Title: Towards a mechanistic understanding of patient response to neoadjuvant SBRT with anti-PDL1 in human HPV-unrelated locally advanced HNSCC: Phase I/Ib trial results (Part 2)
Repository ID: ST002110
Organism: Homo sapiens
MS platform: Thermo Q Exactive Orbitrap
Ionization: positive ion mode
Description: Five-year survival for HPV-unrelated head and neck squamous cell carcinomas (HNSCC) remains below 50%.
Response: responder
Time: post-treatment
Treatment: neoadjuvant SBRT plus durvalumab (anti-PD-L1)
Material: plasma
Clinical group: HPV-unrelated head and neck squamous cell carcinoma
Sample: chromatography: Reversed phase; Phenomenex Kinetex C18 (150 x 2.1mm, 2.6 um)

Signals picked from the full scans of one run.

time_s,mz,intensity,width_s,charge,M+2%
72,122.547,9.1e4,8,-,-
72,187.931,4.6e4,16,-,-
72,127.087,3.6e4,15,-,-
72,326.937,3.3e4,4,-,-
72,101.079,3.1e4,3,-,-
72,199.999,1.3e5,49,-,-
72,199.001,1.2e5,45,-,-
72,109.022,7.9e4,18,-,-
72,127.123,6.3e4,21,-,-
72,332.916,4.7e4,34,-,-
72,153.936,4.7e4,42,-,-
72,69.994,3.7e4,5,-,-
72,100.967,2.3e5,53,-,-
72,99.959,1.9e5,53,-,-
72,193.965,1.2e5,43,-,-
72,244.154,6.7e4,7,-,-
72,127.968,6.6e4,39,-,-
72,127.074,5.3e4,11,-,-
72,160.986,5.0e4,4,-,-
72,330.916,3.9e4,16,-,-
72,293.973,3.7e4,5,-,-
72,199.180,3.7e4,14,-,-
72,99.080,3.5e4,14,-,-
72,91.507,3.4e4,8,-,-
72,176.958,3.2e4,6,-,-
72,114.964,3.1e4,24,-,-
73,224.076,4.5e5,15,-,-
73,229.055,6.4e4,18,-,-
73,83.068,5.8e4,24,-,-
73,223.080,4.5e4,13,-,-
73,306.891,3.5e4,19,-,-
73,292.887,7.4e4,34,-,-
73,160.983,6.0e4,26,-,-
73,305.919,5.9e4,40,-,-
73,325.881,5.3e4,16,-,-
73,169.086,4.4e4,17,-,-
73,279.895,3.7e4,31,-,-
73,367.991,3.6e4,10,-,-
73,169.997,3.5e4,3,-,-
73,175.985,3.4e4,7,-,-
